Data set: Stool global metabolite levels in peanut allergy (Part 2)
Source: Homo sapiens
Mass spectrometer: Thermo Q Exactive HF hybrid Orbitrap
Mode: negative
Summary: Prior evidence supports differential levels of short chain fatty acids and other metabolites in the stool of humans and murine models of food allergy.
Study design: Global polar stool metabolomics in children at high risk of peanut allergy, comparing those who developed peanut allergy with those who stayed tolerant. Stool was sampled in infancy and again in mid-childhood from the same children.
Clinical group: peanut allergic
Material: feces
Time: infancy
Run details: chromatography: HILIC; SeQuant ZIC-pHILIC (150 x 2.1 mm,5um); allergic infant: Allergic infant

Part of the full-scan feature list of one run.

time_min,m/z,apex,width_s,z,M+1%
27.78,136.076,6.5e4,37,-,-
27.80,116.982,1.4e5,21,-,-
27.80,292.828,8.4e4,20,-,-
27.80,97.983,8.3e4,12,-,-
27.80,184.929,5.8e4,31,-,-
27.82,156.913,9.4e4,13,-,-
27.82,254.862,8.6e4,27,-,-
27.82,338.815,7.7e4,20,-,-
27.82,115.039,5.1e4,15,-,-
27.82,382.843,4.7e4,25,-,-
27.82,144.074,4.6e4,14,-,-
27.84,216.915,2.2e5,20,-,-
27.84,116.936,1.3e5,6,-,-
27.84,160.913,1.1e5,9,-,-
27.84,162.953,9.0e4,29,-,-
27.84,100.964,6.6e4,26,-,-
27.84,74.967,4.9e4,19,-,-
27.86,160.986,1.3e5,25,-,-
27.86,117.954,4.5e4,24,-,-
27.86,96.976,4.3e4,18,-,-
27.88,119.001,9.7e4,14,-,-
27.88,144.954,7.2e4,13,-,-
27.88,140.978,6.5e4,13,-,-
27.88,129.055,6.4e4,45,-,-
27.88,244.931,6.1e4,38,-,-
27.88,161.944,6.0e4,35,-,-
27.88,117.962,5.6e4,25,-,-
27.88,128.034,4.6e4,20,-,-
27.90,101.060,9.1e4,19,-,-
27.90,166.054,8.7e4,29,-,-
27.90,164.071,5.6e4,93,-,-
27.92,89.038,1.1e5,13,-,-
27.92,116.935,9.9e4,6,-,-
27.92,160.911,9.5e4,14,-,-
27.92,131.071,5.0e4,70,-,-
27.92,101.023,4.3e4,16,-,-
27.94,116.981,9.6e4,18,-,-
27.94,92.021,7.7e4,5,-,-
27.94,171.138,6.6e4,29,-,-
27.94,93.018,4.8e4,19,-,-
27.98,116.935,1.0e5,9,-,-
28.01,89.008,1.1e5,23,-,-
28.01,117.954,4.5e4,12,-,-
28.01,144.074,4.3e4,33,-,-
28.13,116.936,4.7e4,14,-,-
28.15,89.009,9.5e4,11,-,-
28.18,134.960,9.1e4,56,-,-
28.25,89.038,7.4e4,5,-,-
28.25,101.023,5.7e4,21,-,-
28.29,89.039,1.0e5,17,-,-
28.29,122.967,8.0e4,15,-,-
28.34,244.905,4.7e4,24,-,-
28.38,101.023,5.0e4,15,-,-
28.40,89.038,4.8e4,9,-,-
28.42,93.018,5.1e4,20,-,-
28.45,117.019,4.7e4,29,-,-
28.49,122.967,1.4e5,9,-,-
28.51,101.060,8.7e4,66,-,-
28.53,91.039,7.4e4,51,-,-
28.53,136.076,4.4e4,67,-,-
28.58,129.055,4.9e4,18,1,6
28.60,89.008,1.0e5,13,-,-
28.60,89.039,6.7e4,6,-,-
28.62,180.958,4.7e4,20,-,-
28.64,122.967,1.5e5,12,-,-
28.64,121.029,1.3e5,9,-,-
28.64,101.023,4.5e4,8,-,-
28.66,89.038,5.7e4,8,-,-
28.69,89.039,9.8e4,17,-,-
28.73,89.008,7.6e4,9,-,-
28.75,101.023,4.6e4,12,-,-
28.79,166.054,7.7e4,41,-,-
28.79,91.039,6.8e4,10,-,-
28.82,134.960,1.1e5,45,-,-
28.84,89.008,9.5e4,5,-,-
28.90,129.055,4.4e4,9,-,-
28.92,101.023,5.1e4,26,-,-
29.01,89.039,5.7e4,4,-,-
29.03,89.008,9.0e4,12,-,-
29.08,122.967,1.6e5,27,-,-
29.12,91.039,6.4e4,16,-,-
29.21,89.008,9.6e4,6,-,-
29.21,159.066,4.3e4,51,-,-
29.23,134.960,1.2e5,20,-,-
29.27,117.018,4.4e4,38,-,-
29.29,129.055,5.0e4,63,-,-
29.38,89.038,9.4e4,12,-,-
29.43,122.967,1.5e5,17,-,-
29.45,89.008,9.9e4,17,-,-
29.47,93.018,4.7e4,11,-,-
29.50,131.071,4.5e4,17,-,-
29.56,89.008,9.6e4,8,-,-
29.63,89.039,9.5e4,11,-,-
29.65,136.076,4.4e4,24,-,-
29.67,89.039,9.4e4,5,-,-
29.72,89.008,8.8e4,21,-,-
29.72,117.018,4.5e4,18,-,-
29.76,91.039,7.5e4,36,-,-
29.78,120.972,4.4e4,21,-,-
29.78,93.018,4.3e4,7,-,-
